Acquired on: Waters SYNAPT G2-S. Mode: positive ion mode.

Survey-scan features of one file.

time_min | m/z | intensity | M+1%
0.55 | 101.960 | 1.8e2 | -
0.55 | 186.891 | 1.3e2 | -
0.55 | 395.654 | 1.3e2 | -
0.55 | 244.852 | 1.2e2 | -
0.55 | 131.963 | 1.1e2 | -
0.55 | 202.862 | 9.5e1 | -
0.56 | 183.105 | 3.0e2 | -
0.56 | 156.036 | 2.1e2 | -
0.56 | 55.932 | 1.6e2 | -
0.56 | 152.896 | 1.5e2 | -
0.56 | 181.102 | 7.6e1 | -
0.58 | 201.878 | 3.1e2 | -
0.58 | 179.982 | 2.1e2 | -
0.58 | 230.856 | 1.5e2 | -
0.58 | 112.961 | 1.2e2 | -
0.58 | 131.076 | 1.1e2 | -
0.59 | 139.958 | 1.9e2 | -
0.59 | 223.899 | 1.8e2 | -
0.59 | 280.857 | 1.5e2 | -
0.59 | 219.047 | 1.4e2 | -
0.61 | 290.842 | 1.8e2 | -
0.61 | 133.921 | 1.4e2 | -
0.63 | 262.846 | 2.6e2 | -
0.63 | 191.134 | 2.2e2 | -
0.63 | 109.964 | 1.2e2 | -
0.63 | 177.120 | 1.0e2 | -
0.63 | 336.804 | 6.9e1 | -
0.66 | 116.970 | 2.7e2 | -
0.66 | 318.775 | 1.6e2 | -
0.68 | 413.244 | 1.9e2 | -
0.68 | 140.954 | 1.8e2 | -
0.68 | 78.981 | 1.7e2 | -
0.68 | 120.004 | 1.4e2 | -
0.68 | 260.923 | 1.2e2 | -
0.68 | 150.909 | 1.0e2 | -
0.68 | 125.966 | 8.4e1 | -
0.69 | 114.964 | 3.0e2 | -
0.69 | 219.887 | 2.2e2 | -
0.69 | 121.966 | 2.1e2 | -
0.69 | 291.852 | 2.0e2 | -
0.69 | 219.926 | 1.9e2 | -
0.69 | 278.820 | 1.4e2 | -
0.69 | 790.309 | 1.3e2 | -
0.69 | 96.967 | 1.1e2 | -
0.69 | 140.989 | 9.1e1 | -
0.71 | 142.955 | 2.6e2 | -
0.71 | 128.965 | 1.7e2 | -
0.71 | 87.940 | 1.3e2 | -
0.71 | 323.814 | 1.2e2 | -
0.71 | 161.003 | 1.0e2 | -
0.71 | 145.027 | 9.8e1 | -
0.71 | 285.858 | 6.7e1 | -
0.72 | 141.976 | 3.7e2 | -
0.72 | 143.952 | 3.2e2 | -
0.72 | 307.844 | 2.5e2 | -
0.72 | 170.089 | 1.4e2 | -
0.72 | 242.879 | 1.2e2 | -
0.72 | 736.109 | 5.8e1 | -
0.74 | 236.927 | 4.3e2 | -
0.74 | 118.080 | 2.2e2 | -
0.74 | 189.927 | 2.1e2 | -
0.74 | 138.981 | 1.4e2 | -
0.74 | 302.803 | 1.4e2 | -
0.74 | 98.979 | 1.3e2 | -
0.74 | 117.954 | 1.2e2 | -
0.74 | 206.926 | 1.1e2 | -
0.75 | 241.871 | 5.4e2 | -
0.75 | 99.964 | 3.2e2 | -
0.75 | 98.965 | 3.1e2 | -
0.75 | 149.900 | 1.4e2 | -
0.75 | 303.871 | 1.1e2 | -
0.75 | 114.977 | 1.0e2 | -
0.77 | 234.851 | 1.9e2 | -
0.77 | 219.047 | 1.3e2 | -
0.77 | 225.901 | 8.4e1 | -
0.78 | 223.893 | 2.5e2 | -
0.78 | 166.951 | 2.2e2 | -
0.78 | 260.876 | 1.9e2 | -
0.78 | 191.907 | 1.5e2 | -
0.80 | 262.844 | 2.8e2 | -
0.80 | 113.935 | 1.8e2 | -
0.80 | 197.890 | 1.8e2 | -
0.80 | 112.974 | 1.6e2 | -
0.82 | 145.923 | 2.8e2 | -
0.82 | 155.967 | 2.7e2 | -
0.82 | 347.800 | 1.9e2 | -
0.82 | 141.929 | 1.7e2 | -
0.82 | 248.850 | 1.7e2 | -
0.82 | 150.908 | 1.6e2 | -
0.82 | 219.924 | 1.2e2 | -
0.82 | 250.889 | 1.2e2 | -
0.83 | 275.874 | 3.7e2 | -
0.83 | 624.100 | 2.9e2 | -
0.83 | 136.055 | 2.7e2 | -
0.83 | 138.985 | 1.4e2 | -
0.87 | 138.966 | 2.7e2 | -
0.87 | 263.854 | 2.6e2 | -
0.87 | 185.916 | 2.1e2 | -
0.87 | 229.847 | 2.0e2 | -
0.87 | 92.962 | 1.8e2 | -
0.87 | 176.976 | 1.8e2 | -
0.87 | 429.221 | 1.4e2 | -
0.87 | 181.917 | 6.7e1 | -
0.89 | 156.035 | 2.5e2 | -
0.89 | 191.924 | 2.2e2 | -
0.89 | 171.985 | 1.2e2 | -
0.89 | 185.912 | 9.1e1 | -
0.89 | 101.954 | 8.0e1 | -
0.90 | 185.885 | 2.1e2 | -
0.90 | 142.958 | 1.7e2 | -
0.90 | 184.915 | 1.6e2 | -
0.90 | 373.797 | 1.3e2 | -
0.90 | 273.874 | 1.0e2 | -
0.90 | 259.880 | 9.6e1 | -
0.92 | 179.055 | 2.2e2 | -
0.92 | 140.954 | 1.8e2 | -
0.92 | 112.046 | 8.9e1 | -
0.93 | 117.930 | 5.3e2 | -
0.93 | 218.918 | 4.8e2 | -
0.93 | 141.976 | 3.8e2 | -
0.93 | 218.854 | 1.9e2 | -
0.93 | 133.922 | 1.7e2 | -
0.93 | 142.952 | 1.6e2 | -
0.93 | 186.946 | 1.5e2 | -
0.93 | 334.811 | 1.2e2 | -
0.93 | 154.960 | 1.2e2 | -
0.93 | 616.614 | 8.7e1 | -
0.95 | 105.958 | 3.1e2 | -
0.95 | 208.932 | 2.8e2 | -
0.95 | 82.010 | 2.5e2 | -
0.95 | 280.858 | 2.3e2 | -
0.95 | 210.922 | 2.2e2 | -
0.95 | 231.904 | 1.3e2 | -
0.95 | 115.974 | 1.3e2 | -
0.95 | 110.957 | 1.0e2 | -
0.96 | 191.933 | 5.1e2 | -
0.96 | 125.980 | 2.4e2 | -
0.96 | 68.979 | 2.3e2 | -
0.96 | 112.961 | 2.1e2 | -
0.96 | 247.883 | 2.1e2 | -
0.96 | 279.850 | 1.9e2 | -
0.96 | 392.796 | 1.7e2 | -
0.97 | 138.959 | 3.1e2 | -
0.97 | 99.965 | 2.9e2 | -
0.97 | 219.886 | 2.7e2 | -
0.97 | 161.006 | 2.0e2 | -
0.97 | 134.936 | 2.0e2 | -
0.97 | 145.028 | 1.9e2 | -
0.99 | 110.004 | 6.6e2 | -
0.99 | 66.015 | 3.5e2 | -
0.99 | 184.876 | 3.5e2 | -
0.99 | 198.930 | 2.9e2 | -
0.99 | 209.923 | 2.6e2 | -
0.99 | 202.883 | 1.7e2 | -
0.99 | 161.972 | 1.7e2 | -
0.99 | 136.056 | 1.6e2 | -
0.99 | 156.882 | 1.3e2 | -
0.99 | 181.914 | 1.1e2 | -
1.00 | 183.105 | 3.1e2 | -
1.00 | 114.963 | 2.4e2 | -
1.00 | 151.943 | 1.7e2 | -
1.00 | 247.878 | 1.6e2 | -
1.00 | 109.954 | 1.4e2 | -
1.02 | 149.945 | 1.5e2 | -
1.03 | 292.999 | 5.8e2 | -
1.03 | 266.917 | 3.6e2 | -
1.03 | 173.002 | 3.0e2 | -
1.03 | 277.023 | 2.6e2 | -
1.03 | 187.977 | 2.9e2 | -
1.03 | 292.000 | 2.9e2 | -
1.03 | 272.934 | 2.3e2 | -
1.04 | 308.971 | 4.7e2 | -
1.04 | 553.054 | 3.4e2 | -
1.04 | 321.869 | 2.9e2 | -
1.04 | 282.890 | 2.7e2 | -
1.04 | 255.959 | 2.6e2 | -
1.04 | 681.153 | 2.5e2 | -
1.04 | 260.955 | 1.6e2 | -
1.05 | 239.988 | 4.7e2 | -
1.05 | 111.037 | 3.7e2 | -
1.05 | 231.032 | 3.2e2 | -
1.05 | 449.032 | 2.7e2 | -
1.05 | 137.051 | 2.7e2 | -
1.05 | 517.014 | 2.5e2 | -
1.05 | 213.156 | 2.1e2 | -
1.05 | 174.946 | 2.1e2 | -
1.05 | 501.041 | 2.0e2 | -
1.08 | 178.021 | 6.3e2 | -
1.08 | 682.156 | 5.7e2 | -
1.08 | 526.124 | 5.0e2 | -
1.08 | 221.950 | 3.7e2 | -
1.08 | 334.053 | 3.6e2 | -
1.08 | 386.912 | 3.5e2 | -
1.08 | 397.020 | 3.5e2 | -
1.08 | 628.148 | 3.2e2 | -
1.08 | 208.926 | 2.9e2 | -
1.08 | 397.273 | 2.5e2 | -
1.08 | 147.954 | 2.5e2 | -
1.08 | 656.075 | 2.2e2 | -
1.08 | 141.103 | 2.2e2 | -
